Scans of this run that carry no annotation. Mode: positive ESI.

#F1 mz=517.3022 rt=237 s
126.0218 110
133.0849 57
199.1487 57
208.0641 59
209.1328 50
227.1430 62
319.2434 71
337.2523 231
338.2585 54
462.2672 999
463.2708 307
464.2685 97
480.2773 361
481.2790 95
498.2885 159
499.2919 49

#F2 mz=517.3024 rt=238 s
126.0220 89
199.1480 59
208.0641 45
209.1328 47
213.1634 45
227.1434 53
319.2418 60
337.2531 184
338.2538 55
462.2677 999
463.2704 262
464.2675 98
480.2782 370
481.2818 119
498.2898 157
499.2920 52

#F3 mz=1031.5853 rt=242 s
142.0871 68
157.0974 44
159.1161 43
210.0931 55
213.1352 60
228.1499 157
241.1509 46
249.0936 53
256.1853 65
293.2229 46
337.2533 331
338.2574 102
386.2593 43
390.8766 77
397.0883 53
414.0660 56
415.2919 43
462.1856 50
462.2646 999
463.2694 434
464.2759 191
480.2777 302
481.2869 121
482.2726 53
498.2913 128
503.6821 55
516.2996 94
517.2926 53
554.2467 84
557.2548 46
560.2682 145
575.2510 43
839.2909 56
972.4179 48
990.5748 50
1031.5892 449

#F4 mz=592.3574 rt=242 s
88.0495 55
89.0589 269
98.0642 75
102.0672 198
103.0369 75
117.0893 127
124.0826 370
133.0875 999
143.0884 63
144.0750 135
147.0712 87
155.1007 186
166.0948 67
177.1119 625
206.9293 63
221.1395 186
230.0374 59
232.1295 186
244.8312 75
265.1624 172
270.0707 61
274.1807 57
309.1959 105
316.8493 71
329.1752 67
377.1924 63
423.1809 75
484.9131 75
485.2272 57
520.2494 69
540.2394 57
584.3707 53

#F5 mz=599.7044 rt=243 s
87.0476 157
89.0587 748
102.0681 150
103.0435 124
117.0947 227
133.0873 999
134.0903 177
144.0782 284
155.0984 207
159.1015 107
168.1109 124
175.0960 220
177.1112 154
188.0990 200
210.1126 140
211.7693 100
221.1391 484
222.1435 104
251.8044 100
272.8364 134
276.1586 174
295.6917 200
309.2047 130
317.7177 214
320.1703 140
342.6988 130
421.2373 104
423.2748 157
525.3058 100
551.6558 120
554.2430 130
571.2695 137
594.3645 127
597.2855 110
597.6925 124
597.9602 104

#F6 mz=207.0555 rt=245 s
95.0085 38
97.9936 47
129.9499 64
140.0660 36
165.1195 64
167.1011 53
169.9590 45
177.1330 79
179.0613 788
180.0561 68
197.0702 47
205.0620 70
207.0568 999

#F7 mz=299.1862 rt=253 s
100.9663 54
107.0775 82
141.1234 72
144.1050 69
162.0588 69
178.0621 40
181.0836 92
183.0674 111
183.1094 45
184.0721 218
185.0784 223
185.9834 42
195.1260 84
197.0700 77
211.0998 67
223.0978 54
224.1123 57
236.1991 54
240.1656 54
255.1508 40
279.2319 59
281.1496 49
281.1793 406
282.1547 77
282.2281 82
283.1839 74
294.9269 72
299.1875 999

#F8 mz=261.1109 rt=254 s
97.0562 60
102.0562 57
113.9815 54
168.0637 75
172.0890 54
189.1537 54
192.1771 80
201.1245 57
214.2131 47
214.2247 75
215.9998 60
261.1122 999

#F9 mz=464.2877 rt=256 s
76.0417 129
117.0701 67
119.0910 80
126.0224 207
144.0729 78
149.1293 62
158.0806 74
165.1301 62
175.1541 140
187.1469 138
199.1477 116
201.1670 190
204.1832 76
208.0594 114
215.1780 69
225.1676 109
229.1631 62
262.1089 156
290.1158 65
300.1149 76
309.2697 69
321.2641 118
325.8328 62
335.2312 87
337.2532 71
339.2623 62
370.1963 89
371.2570 85
412.2771 138
427.1210 94
428.2828 136
429.2902 96
430.2867 103
447.2897 82
448.3033 80
464.2854 999

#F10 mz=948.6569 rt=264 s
227.1415 46
319.2424 60
337.2531 225
338.2563 57
412.2851 738
413.2824 204
430.2960 457
431.2997 226
448.3044 255
449.3113 62
466.3167 450
467.3219 154
468.3237 41
470.2880 48
483.3442 216
488.2986 999
489.3040 112
504.2648 97
931.6287 330
932.6317 159

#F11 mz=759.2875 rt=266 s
133.0872 147
151.0796 72
169.0890 75
171.1196 75
174.0739 87
177.1092 97
227.1137 78
242.1468 72
251.8083 122
259.1117 78
281.1418 78
297.1183 137
300.1430 72
328.9304 103
341.2010 78
436.1899 137
437.8474 106
473.1571 94
486.2445 72
488.3005 112
504.2580 78
523.2515 106
583.2614 206
584.2527 115
596.2937 115
601.2537 75
605.2263 75
619.1011 97
632.2346 100
643.0062 87
658.1250 91
666.3198 119
709.7445 106
723.2083 78
741.3041 81
759.2919 999

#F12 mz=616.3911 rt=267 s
103.0356 219
113.0588 187
133.0837 263
135.1170 219
146.0942 281
153.1254 290
199.1267 254
204.9725 303
212.9153 397
221.1392 308
227.9283 348
232.9226 357
241.9453 285
245.9355 963
246.9207 459
254.9234 223
265.1570 201
267.9377 259
269.9407 691
285.9487 388
289.9426 285
290.9286 205
292.9255 272
309.9496 205
329.9622 343
351.9641 210
385.3253 192
391.9815 187
393.9731 696
413.9661 401
475.9877 245
477.9860 473
539.9973 339
558.0110 187
563.3440 245
616.3985 999

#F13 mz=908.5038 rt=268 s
96.0939 105
107.0823 156
123.0460 109
135.1196 118
143.0830 150
204.1559 109
209.0809 124
213.1606 195
234.2020 112
279.1217 182
280.1182 109
297.1345 220
298.1389 118
303.1265 109
313.1996 105
315.1432 156
321.1378 207
394.1194 112
394.2366 105
451.6591 124
504.2705 137
598.2872 144
604.3466 105
627.3716 144
665.3417 109
673.3809 220
691.3942 354
692.3990 156
709.3451 128
709.4073 383
710.3996 172
727.4058 539
745.4164 175
746.4242 128
854.1058 128
908.5049 999

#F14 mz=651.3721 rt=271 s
81.0711 67
107.0699 79
111.0738 72
117.9936 69
133.0835 173
146.0928 187
147.0327 79
155.1072 99
185.9425 76
190.1144 76
199.1258 76
204.0896 69
210.1129 72
213.0600 81
221.0873 104
226.1006 69
232.1255 76
237.1540 168
254.1463 91
265.1522 79
309.0981 79
325.1159 72
330.1644 76
330.8237 101
341.2164 81
355.0430 76
472.3076 123
473.3132 94
475.3361 999
476.3469 217
477.3396 138
531.5538 74
543.2624 79
611.8837 86
640.8770 81
651.3652 826

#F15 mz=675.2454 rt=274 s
80.0540 374
87.0430 298
89.0592 883
102.0678 507
117.0927 156
124.0804 556
133.0863 996
144.0773 211
146.0927 466
155.1002 182
159.1041 130
168.1071 625
171.1096 122
177.1120 999
187.0946 113
199.1234 290
220.8121 107
221.1370 652
233.1373 113
243.1535 460
247.1253 113
254.1393 159
265.1582 174
298.1645 159
331.1706 119
344.2193 101
346.8664 101
383.4191 101
422.2593 162
649.5891 101
657.3671 127
672.2759 101
673.5784 110

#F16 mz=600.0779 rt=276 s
80.0540 153
87.0445 255
89.0592 999
102.0681 291
107.0679 82
117.0899 122
124.0803 384
133.0865 966
144.0732 75
146.0928 226
155.1010 504
160.1240 82
166.0917 209
168.1108 142
175.0865 166
177.1116 575
199.1297 335
215.1375 98
221.1322 182
229.8142 144
243.1608 84
265.1592 127
280.8333 93
283.1741 82
309.1866 173
347.9472 98
351.2044 91
353.2114 113
371.2313 160
389.2529 93
390.9819 107
393.8661 91
444.0635 78
499.2281 109
504.1461 89
525.2825 82

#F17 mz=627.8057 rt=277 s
80.0532 239
87.0431 120
89.0607 787
97.0637 99
102.0673 843
124.0818 239
133.0843 999
134.0932 114
138.0310 93
146.0935 398
161.1389 114
166.0870 102
168.1072 159
177.1123 712
178.1222 188
187.1010 102
193.1145 155
195.0286 93
199.1225 114
207.1104 93
207.7857 108
208.1268 111
215.1374 132
243.1488 96
255.1489 123
265.1620 236
311.6873 102
329.8766 96
350.1795 96
362.2247 111
381.3246 99
413.9793 96
599.5014 126
604.9830 108
624.0372 144
625.0355 353

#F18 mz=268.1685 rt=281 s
107.0490 75
123.0819 59
147.0449 46
156.0106 89
159.0668 325
165.0364 83
165.1263 83
168.0802 51
171.0675 54
172.0735 118
184.0725 43
196.1409 59
198.0904 56
199.0919 51
200.8923 86
229.0509 99
236.1581 72
249.1365 78
268.1698 999

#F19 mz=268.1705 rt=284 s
93.0564 21
93.9170 20
105.0623 14
131.0538 13
136.0633 18
147.1171 17
159.0682 205
160.0706 49
169.7894 24
170.0621 11
170.0948 16
172.0774 50
173.0813 13
177.0198 14
183.0646 23
184.0746 69
185.0821 49
186.0953 30
186.1335 23
187.0948 16
198.0904 98
199.0998 61
200.1082 24
202.1155 18
210.0917 12
233.1461 20
235.1001 11
238.1180 14
251.2001 17
268.1685 999

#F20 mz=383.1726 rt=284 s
87.0447 53
93.0688 142
95.0866 51
121.1000 123
134.8865 38
141.0930 53
147.1158 29
159.0060 40
161.0029 53
179.1445 41
181.0795 43
185.9847 40
191.1063 30
216.8454 40
228.9091 34
261.0500 32
261.1463 32
263.1184 64
279.1217 35
279.2148 40
299.0099 43
305.0872 37
321.1709 88
323.1407 220
341.1088 41
357.0268 32
363.6748 29
365.3185 61
365.4197 34
369.1336 40
373.9619 29
381.1440 53
381.1871 206
381.2411 93
381.3091 32
383.1689 999

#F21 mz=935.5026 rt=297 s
137.0216 44
149.0590 46
173.0385 40
194.9842 59
215.1255 64
279.0507 59
288.9369 48
301.0890 126
302.0950 53
313.0483 53
315.1362 57
391.9582 40
415.1183 97
459.1034 48
460.1737 46
477.0551 44
477.1206 337
478.1178 49
478.1548 40
481.3543 42
495.1240 42
501.1561 59
523.0532 44
528.2739 44
598.3600 42
601.1205 49
638.3730 48
738.1804 40
765.4103 66
801.4222 40
801.4770 42
841.2129 40
844.1198 53
921.3921 46
932.4962 57
935.4949 999

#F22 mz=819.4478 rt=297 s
86.0946 69
165.0940 147
203.0527 89
233.1291 94
242.2012 80
243.1497 86
269.0663 100
299.0662 75
299.1324 61
305.2120 89
348.9728 80
352.9506 105
361.0785 119
369.2159 94
372.8434 80
445.3668 136
476.9985 64
482.3628 55
494.2687 55
499.2335 69
500.6031 83
524.3848 58
525.2103 58
537.1953 58
538.0065 89
570.3421 67
581.2208 86
604.4025 69
610.2709 61
621.3885 55
649.9832 78
700.1516 80
707.2839 144
731.4077 58
741.4132 55
819.4506 999

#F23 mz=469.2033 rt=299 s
119.0853 65
121.0601 54
121.1029 44
147.1160 448
148.1162 46
163.0344 52
165.1150 54
181.0881 48
197.1339 54
218.9955 75
253.1983 44
275.1894 56
285.2346 79
289.1367 62
335.1508 77
337.2505 48
342.2367 54
347.1877 117
348.1764 50
349.1608 94
351.1589 87
382.2645 60
389.2118 62
391.1320 42
403.1504 46
407.1730 50
407.2014 92
409.1828 148
414.2953 71
430.3116 60
432.2991 44
432.3328 52
448.3367 52
464.5632 42
467.2222 273
469.2084 999

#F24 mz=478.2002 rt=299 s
94.0692 91
111.8763 57
137.0599 94
139.0549 60
159.1185 66
181.0860 68
187.0918 81
210.1124 104
225.1392 60
226.0981 57
241.1216 62
251.1234 57
257.0405 57
269.1253 106
271.1048 74
275.1122 57
287.1131 60
287.1371 81
297.1260 300
298.1263 70
299.1172 57
299.1390 104
302.1231 66
317.1452 91
328.1453 96
330.1589 91
331.1586 81
332.1758 72
347.1172 64
373.1706 66
373.1973 57
390.1792 293
450.1999 444
451.2067 72
460.1864 266
478.1982 999

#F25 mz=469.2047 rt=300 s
91.0547 42
120.0865 42
121.1063 60
145.0986 42
147.1166 225
152.0769 49
175.1538 60
177.1128 39
178.9984 41
187.1495 111
188.0988 65
195.0049 46
205.1594 33
225.0817 69
240.1378 42
260.1415 92
301.1187 44
302.1292 41
319.0030 35
321.9047 51
324.1216 37
325.2020 39
332.8954 56
346.8351 39
374.2871 39
392.1424 42
407.1512 35
407.2040 153
409.1318 42
409.1808 219
412.2160 44
414.2974 81
431.1763 39
439.3682 39
467.2217 643
469.2066 999

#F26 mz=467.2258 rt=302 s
147.1171 158
148.1202 86
161.0858 113
167.1332 72
207.1398 72
225.1671 75
231.9421 81
240.9788 83
267.1617 92
274.0204 116
279.0551 110
316.1941 86
321.2448 86
325.0224 95
328.9654 78
334.8615 104
343.9561 78
347.1881 101
350.9879 72
387.2052 72
391.1431 125
392.1458 95
394.0301 72
407.2165 116
408.2058 83
409.1534 110
413.3197 78
414.1599 101
427.1102 104
430.3011 107
432.3146 81
435.2593 78
453.2812 86
462.1920 75
465.2881 116
467.2271 999

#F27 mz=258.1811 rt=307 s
121.0677 66
130.0635 48
158.0581 46
159.0683 999
160.0704 157
170.8725 46
172.0748 569
173.0813 59
185.0806 69
186.0864 40
240.2672 46
251.9350 42
256.1629 62

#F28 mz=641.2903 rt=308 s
117.0913 45
198.2090 42
210.1007 96
228.1310 48
230.1449 50
318.2868 42
323.1854 52
343.1317 999
344.1333 168
345.1286 155
347.1248 57
397.2388 63
445.2901 50
482.8527 55
483.8214 52
504.1167 42
504.6555 43
552.7150 50
565.3801 47
593.9331 42
599.1517 57
603.2145 85
638.2823 81

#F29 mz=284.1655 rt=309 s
83.0810 38
154.0616 23
155.0719 30
158.0572 79
159.0669 197
160.0713 30
162.0535 56
167.0713 41
168.0787 27
172.0746 92
173.0833 31
174.0545 92
175.0720 27
176.0701 64
183.0667 31
184.0762 211
185.0816 70
186.0864 30
188.0689 41
195.0716 26
196.0757 281
197.0848 27
198.0901 125
202.0868 49
209.0845 31
210.0924 125
211.0973 26
212.1046 30
222.0952 25
224.1058 144
238.1238 23
256.1719 24
258.1348 32
266.1479 28
268.1720 52
284.1640 999

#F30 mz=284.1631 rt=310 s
79.0517 27
83.0476 26
87.1111 19
89.0600 28
95.0841 19
102.9706 20
143.9738 20
156.0814 38
158.0601 82
159.0695 46
160.0706 32
161.0787 25
172.0735 41
173.0800 26
175.0641 28
181.0898 26
183.0686 55
184.0752 129
185.0796 43
186.0486 19
188.0708 50
196.0761 261
197.0786 63
198.0565 22
198.0901 75
200.0689 28
209.0824 39
210.0926 194
212.0812 22
224.1073 62
238.1176 30
239.1245 28
256.1661 27
266.1747 20
268.1618 28
284.1650 999

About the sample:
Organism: Homo sapiens
Instrument: maXis
Study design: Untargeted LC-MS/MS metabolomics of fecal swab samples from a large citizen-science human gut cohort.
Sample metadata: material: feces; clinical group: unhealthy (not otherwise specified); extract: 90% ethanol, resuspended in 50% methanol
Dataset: AmericanGut3K dataset
Accession: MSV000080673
